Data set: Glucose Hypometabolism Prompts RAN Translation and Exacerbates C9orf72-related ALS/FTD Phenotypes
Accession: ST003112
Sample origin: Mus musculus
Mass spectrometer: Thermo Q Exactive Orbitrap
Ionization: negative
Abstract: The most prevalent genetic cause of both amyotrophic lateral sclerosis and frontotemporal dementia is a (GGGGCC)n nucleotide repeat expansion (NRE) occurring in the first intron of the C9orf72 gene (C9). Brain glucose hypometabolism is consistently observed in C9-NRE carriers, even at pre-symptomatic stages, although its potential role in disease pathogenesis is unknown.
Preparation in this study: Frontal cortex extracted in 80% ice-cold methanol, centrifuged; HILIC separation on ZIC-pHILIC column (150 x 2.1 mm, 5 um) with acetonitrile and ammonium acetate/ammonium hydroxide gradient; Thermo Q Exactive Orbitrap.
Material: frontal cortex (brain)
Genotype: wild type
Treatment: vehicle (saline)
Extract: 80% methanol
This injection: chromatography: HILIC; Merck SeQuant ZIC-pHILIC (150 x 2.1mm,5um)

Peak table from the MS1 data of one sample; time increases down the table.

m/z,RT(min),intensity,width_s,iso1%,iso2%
476.932,12.92,1.8e4,6,-,-
398.955,12.94,8.8e4,9,-,-
194.906,12.94,8.4e4,16,-,-
436.965,12.94,3.9e4,9,-,-
242.991,12.94,3.8e4,8,-,-
284.947,12.94,3.4e4,9,-,-
149.944,12.94,2.3e4,36,-,-
466.943,12.94,2.2e4,8,-,-
414.977,12.96,6.4e4,8,-,-
449.033,12.96,5.2e4,8,-,-
388.966,12.96,3.5e4,12,-,-
119.039,12.96,3.4e4,25,-,-
200.943,12.96,2.7e4,23,-,-
271.033,12.96,2.6e4,19,-,-
119.069,12.96,2.5e4,95,-,-
341.011,12.96,1.9e4,10,-,-
390.981,12.96,1.8e4,9,-,-
109.041,12.98,1.2e5,62,-,-
127.004,12.98,6.6e4,29,-,-
128.039,12.98,5.7e4,27,-,-
483.030,12.98,3.7e4,6,-,-
260.975,12.98,3.6e4,21,-,-
210.008,12.98,3.3e4,8,-,-
163.025,13.00,5.1e4,50,-,-
384.956,13.00,3.8e4,5,-,-
223.020,13.00,2.3e4,19,-,-
176.035,13.00,1.8e4,13,-,-
272.947,13.03,1.3e5,24,-,-
308.968,13.03,6.5e4,10,-,-
440.028,13.03,3.6e4,20,-,-
604.069,13.03,1.8e4,8,-,-
122.025,13.05,1.7e5,36,-,-
133.006,13.05,1.6e5,14,-,-
156.066,13.05,6.2e4,327,-,-
303.012,13.05,3.8e4,12,-,-
139.051,13.05,3.5e4,317,-,-
171.020,13.05,3.2e4,44,-,-
519.994,13.05,2.3e4,8,-,-
143.021,13.05,2.3e4,23,-,-
460.027,13.07,2.6e5,14,14,-
168.991,13.07,1.3e5,14,-,-
157.087,13.07,5.7e4,326,-,-
171.139,13.07,4.4e4,311,-,-
166.014,13.07,2.4e4,22,-,-
677.963,13.07,2.1e4,8,-,-
247.166,13.09,5.9e4,16,-,-
579.986,13.09,5.1e4,13,-,-
119.025,13.09,3.2e4,32,-,-
168.066,13.09,2.5e4,41,-,-
464.946,13.11,1.1e5,10,33,-
72.993,13.11,8.8e4,16,-,-
725.108,13.11,8.5e4,9,32,-
482.009,13.11,8.3e4,14,-,-
157.006,13.11,4.7e4,70,-,-
558.003,13.11,4.5e4,10,-,-
351.037,13.11,3.3e4,9,-,-
290.981,13.11,3.3e4,6,-,-
747.089,13.11,3.2e4,5,-,-
185.057,13.11,2.5e4,136,-,-
226.996,13.11,2.5e4,6,-,-
237.981,13.11,2.2e4,10,-,-
349.021,13.13,1.6e5,12,-,-
384.032,13.13,1.2e5,15,-,-
140.035,13.13,8.5e4,333,-,-
252.973,13.13,8.2e4,14,-,-
238.977,13.13,8.1e4,14,-,-
146.025,13.13,7.4e4,236,-,-
127.003,13.13,7.3e4,12,-,-
123.020,13.13,6.8e4,310,-,-
144.030,13.13,6.3e4,327,-,-
289.017,13.13,6.2e4,7,-,-
221.066,13.13,6.0e4,330,-,-
141.019,13.13,5.6e4,10,-,-
348.025,13.13,4.0e4,9,-,-
496.072,13.13,3.4e4,9,-,-
138.056,13.13,3.3e4,37,-,-
518.054,13.13,3.0e4,7,-,-
111.020,13.15,2.8e5,135,-,-
267.035,13.15,8.9e4,12,-,-
315.957,13.15,7.8e4,19,-,-
125.035,13.15,7.2e4,332,-,-
132.804,13.15,6.4e4,12,-,-
215.017,13.15,6.4e4,11,-,-
126.056,13.15,3.5e4,56,-,-
142.014,13.15,2.6e4,42,-,-
159.010,13.17,5.6e4,11,-,-
127.040,13.17,5.2e4,321,-,-
222.007,13.17,3.3e4,11,-,-
472.908,13.17,3.1e4,13,-,-
401.029,13.17,3.0e4,6,-,-
167.035,13.17,3.0e4,305,-,-
140.046,13.17,2.9e4,74,-,-
535.036,13.19,6.8e4,19,-,-
171.103,13.19,4.5e4,269,-,-
466.036,13.19,2.6e4,9,-,-
143.071,13.21,5.8e4,309,-,-
393.044,13.21,5.5e4,14,-,-
685.006,13.21,4.3e4,13,-,-
114.999,13.21,3.5e4,14,-,-
325.041,13.21,2.5e4,15,-,-
317.955,13.21,2.1e4,14,-,-
169.050,13.21,2.1e4,245,-,-
111.028,13.21,2.0e4,56,-,-
101.035,13.21,1.9e4,13,-,-
142.998,13.21,1.9e4,15,-,-
128.073,13.21,1.9e4,47,-,-
129.032,13.21,1.8e4,5,-,-
392.942,13.23,3.0e5,30,14,-
394.930,13.23,1.1e5,24,-,-
536.068,13.23,7.4e4,11,14,-
125.900,13.23,5.2e4,28,-,-
470.919,13.23,4.7e4,22,-,-
114.970,13.23,2.8e4,20,-,-
167.002,13.23,2.8e4,14,-,-
256.236,13.23,2.7e4,161,-,-
189.051,13.23,2.4e4,9,-,-
127.997,13.23,2.2e4,78,-,-
157.062,13.23,2.0e4,27,-,-
587.029,13.25,6.8e4,13,-,-
114.999,13.25,6.5e4,6,-,-
391.946,13.25,6.3e4,28,-,-
128.030,13.25,3.8e4,15,-,-
357.070,13.25,2.6e4,10,-,-
235.991,13.28,2.0e5,21,-,-
99.009,13.28,1.2e5,260,-,-
384.956,13.28,5.8e4,15,-,-
404.053,13.28,3.4e4,48,-,-
349.054,13.28,3.2e4,15,-,-
194.997,13.28,2.9e4,21,-,-
238.985,13.28,2.7e4,17,-,-
138.031,13.28,2.7e4,118,-,-
129.092,13.28,2.7e4,103,-,-
280.909,13.28,2.2e4,26,-,-
188.020,13.28,2.1e4,8,-,-
145.087,13.28,1.8e4,106,-,-
313.969,13.30,2.5e5,27,-,-
166.975,13.30,8.8e4,12,-,-
210.008,13.30,5.8e4,10,-,-
128.040,13.30,4.6e4,28,-,-
196.895,13.30,3.2e4,28,-,-
346.055,13.30,2.6e4,45,-,-
157.014,13.30,2.4e4,36,-,-
96.973,13.30,2.2e4,26,-,-
132.946,13.30,1.9e4,43,-,-
182.997,13.32,1.8e5,12,-,-
306.979,13.32,3.4e4,15,-,-
139.051,13.32,2.2e4,18,-,-
358.887,13.32,2.1e4,46,-,-
254.913,13.34,2.3e5,42,-,-
505.988,13.34,1.2e5,22,-,-
314.880,13.34,1.2e5,25,-,-
316.962,13.34,6.2e4,18,-,-
236.902,13.34,3.0e4,25,-,-
284.267,13.34,2.4e4,120,-,-
276.895,13.34,2.3e4,58,-,-
742.068,13.36,5.7e4,13,-,-
115.036,13.36,4.5e4,10,-,-
195.030,13.36,3.0e4,46,-,-
238.992,13.36,1.9e4,19,-,-
380.868,13.36,1.8e4,50,-,-
151.061,13.38,4.9e4,324,-,-
237.987,13.38,3.9e4,17,-,-
298.931,13.38,2.7e4,56,-,-
332.976,13.38,2.2e4,18,-,-
148.040,13.38,1.8e4,67,-,-
373.065,13.40,2.2e5,12,9,-
297.070,13.40,8.9e4,10,-,-
146.009,13.40,4.6e4,10,-,-
147.946,13.40,4.1e4,210,-,-
415.021,13.40,3.9e4,12,-,-
174.017,13.40,3.6e4,52,-,-
209.009,13.40,2.9e4,38,-,-
374.846,13.40,2.6e4,18,-,-
257.078,13.40,2.5e4,10,-,-
237.992,13.40,2.0e4,17,-,-
417.029,13.40,2.0e4,8,-,-
124.051,13.40,1.8e4,35,-,-
105.019,13.43,1.6e5,329,-,-
395.047,13.43,4.0e4,9,-,-
165.019,13.45,2.2e5,21,8,-
189.004,13.45,9.4e4,14,-,-
402.994,13.45,6.9e4,16,-,-
170.997,13.47,1.2e5,100,-,-
535.118,13.47,4.5e4,9,-,-
318.094,13.47,4.2e4,12,-,-
416.965,13.49,4.7e4,12,-,-
356.999,13.51,1.7e5,12,-,-
414.977,13.51,1.1e5,13,-,-
225.985,13.51,4.0e4,13,-,-
378.981,13.51,3.6e4,10,-,-
519.052,13.51,3.2e4,9,-,-
313.890,13.51,3.0e4,43,-,-
341.025,13.53,5.6e4,13,-,-
125.900,13.53,4.7e4,21,-,-
398.955,13.53,2.9e4,8,-,-
492.954,13.53,2.5e4,10,-,-
510.965,13.53,2.2e4,10,-,-
432.987,13.56,4.5e4,12,-,-
318.989,13.56,2.9e4,14,-,-
152.996,13.56,2.0e4,110,-,-
261.072,13.60,2.1e5,12,9,-
243.062,13.60,7.8e4,12,-,-
466.943,13.60,7.2e4,26,24,-
135.035,13.60,3.2e4,21,-,-
135.026,13.60,2.4e4,18,-,-
288.083,13.60,2.1e4,16,-,-
388.965,13.62,2.4e5,22,14,-
160.025,13.62,2.0e5,33,-,-
481.050,13.62,5.8e4,13,-,-
175.036,13.62,5.4e4,12,-,-
125.900,13.62,4.4e4,17,-,-
390.953,13.62,3.0e4,30,-,-
544.920,13.62,1.8e4,14,-,-
709.121,13.64,3.3e4,15,-,-
309.992,13.64,2.9e4,20,-,-
199.969,13.64,2.9e4,16,-,-
655.109,13.64,2.7e4,12,-,-
731.103,13.64,2.4e4,11,-,-
465.946,13.64,1.8e4,17,-,-
310.988,13.67,1.3e5,18,-,-
633.126,13.67,7.8e4,15,24,-
176.020,13.67,2.8e4,12,-,-
387.969,13.69,6.4e4,21,-,-
272.000,13.69,1.8e4,12,-,-
371.538,13.71,1.1e5,16,-,-
304.078,13.71,1.0e5,15,-,-
338.066,13.71,9.1e4,13,-,-
135.034,13.71,1.9e4,28,-,-
744.083,13.73,5.4e4,15,-,-
200.986,13.73,2.9e4,28,-,-
119.030,13.73,2.8e4,25,-,-
229.046,13.75,1.5e5,12,10,-
235.913,13.75,3.2e4,42,-,-
653.155,13.75,2.8e4,11,-,-
344.065,13.75,2.5e4,15,-,-
372.040,13.75,2.1e4,13,-,-
256.950,13.75,1.9e4,72,-,-
236.910,13.75,1.8e4,36,-,-
190.036,13.78,1.0e5,12,-,-
262.963,13.78,6.4e4,16,-,-
278.920,13.78,3.2e4,69,-,-
338.887,13.78,2.8e4,50,-,-
348.912,13.80,1.2e5,42,17,-
408.879,13.80,4.9e4,41,-,-
254.921,13.80,4.5e4,41,-,-
128.039,13.80,3.5e4,33,-,-
260.910,13.80,2.4e4,75,-,-
372.857,13.80,2.2e4,36,-,-
330.901,13.82,2.5e5,42,15,12
312.891,13.82,2.2e5,43,-,-
426.889,13.82,4.1e4,41,-,-
390.868,13.82,3.9e4,42,-,-
340.940,13.82,3.4e4,21,-,-
294.880,13.82,2.0e4,41,-,-
328.058,13.82,2.0e4,73,-,-
234.913,13.84,2.8e5,41,-,-
253.924,13.84,7.2e4,42,-,-
317.099,13.84,6.0e4,12,-,-
139.007,13.84,5.1e4,55,-,-
270.935,13.84,4.4e4,41,-,-
176.944,13.84,2.6e4,46,-,-
214.996,13.84,2.3e4,12,-,-
282.029,13.84,2.1e4,15,-,-
204.938,13.84,1.9e4,37,-,-
356.898,13.86,4.4e4,52,-,-
308.072,13.86,3.1e4,36,-,-
334.089,13.86,2.1e4,20,-,-
215.056,13.86,1.9e4,30,-,-
122.025,13.89,1.5e5,13,-,-
310.930,13.89,5.7e4,13,-,-
260.975,13.89,4.9e4,77,-,-
208.934,13.89,2.8e4,45,-,-
124.007,13.91,2.5e5,13,-,-
259.013,13.91,1.7e5,17,-,-
232.952,13.91,8.0e4,12,-,-
206.030,13.91,4.7e4,20,-,-
175.946,13.91,3.6e4,49,-,-
135.945,13.91,3.6e4,33,-,-
152.002,13.93,1.2e5,13,-,-
366.936,13.93,4.7e4,12,-,-
254.991,13.93,4.2e4,13,-,-
288.959,13.93,2.9e4,13,-,-
154.062,13.93,2.1e4,104,-,-
203.056,13.95,4.0e4,18,-,-
254.034,13.95,3.3e4,12,-,-
447.934,13.95,2.0e4,11,-,-
226.942,13.95,1.9e4,11,-,-
218.013,13.98,7.2e4,11,-,-
188.020,13.98,5.1e4,16,-,-
240.018,13.98,4.3e4,11,-,-
125.900,13.98,3.9e4,21,-,-
139.999,13.98,1.8e4,109,-,-
211.025,13.98,1.8e4,36,-,-
118.998,14.00,6.6e4,14,-,-
127.003,14.00,4.6e4,5,-,-
149.009,14.00,2.8e4,17,-,-
120.012,14.00,2.1e4,15,-,-
588.075,14.02,1.1e5,14,24,-
459.066,14.02,8.6e4,13,-,-
500.082,14.02,6.8e4,12,-,-
131.082,14.02,5.9e4,20,-,-
390.981,14.02,4.7e4,45,-,-
325.519,14.02,2.9e4,12,-,-
318.094,14.02,1.9e4,7,-,-
209.030,14.04,5.8e4,75,-,-
195.906,14.04,3.0e4,92,-,-
539.004,14.04,2.6e4,17,-,-
149.945,14.04,1.9e4,101,-,-
489.076,14.06,6.6e4,14,-,-
312.007,14.06,2.1e4,38,-,-
171.066,14.09,5.9e4,324,-,-
119.030,14.09,3.3e4,18,-,-
479.037,14.09,2.0e4,12,-,-
143.046,14.09,1.9e4,111,-,-
443.016,14.11,1.8e5,18,-,-
181.014,14.11,1.1e5,31,-,-
125.024,14.11,7.7e4,327,-,-
120.994,14.11,2.4e4,18,-,-
273.883,14.11,1.9e4,71,-,-
461.027,14.13,1.7e5,17,19,-
313.004,14.13,8.9e4,31,-,-
423.042,14.13,4.7e4,12,-,-
75.773,14.13,3.6e4,15,-,-
381.061,14.13,2.7e4,15,-,-
165.040,14.13,2.3e4,75,-,-
475.087,14.13,2.3e4,15,-,-
341.039,14.13,2.0e4,6,-,-
226.036,14.13,2.0e4,10,-,-
163.004,14.13,1.8e4,106,-,-
325.065,14.15,2.1e5,13,12,-
443.098,14.15,3.7e4,18,-,-
445.024,14.15,3.1e4,13,-,-
629.156,14.15,2.7e4,6,-,-
511.105,14.15,2.6e4,12,-,-
403.008,14.15,2.4e4,9,-,-
113.061,14.15,2.2e4,110,-,-
534.044,14.15,1.9e4,13,-,-
128.072,14.15,1.9e4,54,-,-
175.998,14.17,7.3e4,12,-,-
386.095,14.17,6.7e4,17,32,-
773.197,14.17,4.8e4,19,41,-
125.900,14.17,4.2e4,22,-,-
400.066,14.17,3.0e4,18,-,-
347.047,14.17,2.6e4,10,-,-
181.062,14.17,2.3e4,153,-,-
408.891,14.17,2.3e4,67,-,-
127.004,14.19,5.7e4,19,-,-
495.110,14.19,3.0e4,13,-,-
128.030,14.19,2.8e4,51,-,-
89.002,14.19,1.8e4,22,-,-
374.986,14.24,4.7e4,12,-,-
329.028,14.24,3.6e4,13,-,-
303.219,14.24,3.1e4,9,-,-
294.029,14.24,2.3e4,13,-,-
386.986,14.24,2.2e4,38,-,-
282.957,14.24,2.1e4,71,-,-
332.031,14.24,2.0e4,13,-,-
318.094,14.26,2.7e4,10,-,-
243.062,14.26,2.3e4,16,-,-
258.921,14.28,4.7e4,63,-,-
330.901,14.30,8.7e4,14,-,-
159.114,14.30,7.6e4,18,-,-
348.912,14.30,4.2e4,14,-,-
593.158,14.30,3.9e4,9,-,-
198.992,14.30,2.8e4,20,-,-
252.924,14.32,2.6e5,13,-,-
312.891,14.32,7.7e4,13,-,-
271.057,14.34,2.8e5,11,11,-
229.046,14.34,2.3e5,11,9,-
234.913,14.34,1.2e5,13,-,-
387.045,14.34,3.1e4,9,-,-
253.924,14.34,2.9e4,11,-,-
204.938,14.34,1.9e4,16,-,-
309.046,14.34,1.8e4,14,-,-
340.931,14.37,3.6e4,7,-,-
139.040,14.37,3.0e4,29,-,-
412.551,14.37,2.1e4,21,-,-
262.953,14.39,1.3e5,12,-,-
254.991,14.39,5.5e4,13,-,-
535.084,14.39,4.3e4,15,41,-
198.954,14.39,3.8e4,174,-,-
167.997,14.39,2.3e4,11,-,-
471.065,14.41,1.0e5,11,14,-
127.003,14.41,5.4e4,9,-,-
306.005,14.41,5.3e4,12,-,-
351.057,14.41,4.3e4,11,-,-
457.050,14.41,3.8e4,8,-,-
519.994,14.41,3.1e4,13,-,-
444.904,14.41,2.9e4,11,-,-
119.031,14.41,2.8e4,21,-,-
186.965,14.41,2.3e4,9,-,-
269.942,14.41,2.0e4,15,-,-
366.927,14.43,1.2e5,12,21,-
322.929,14.43,9.8e4,11,-,-
287.953,14.43,9.0e4,11,-,-
132.995,14.43,6.6e4,12,-,-
226.942,14.43,3.3e4,11,-,-
365.930,14.43,3.1e4,12,-,-
290.946,14.43,2.0e4,13,-,-
244.952,14.45,1.6e5,11,-,-
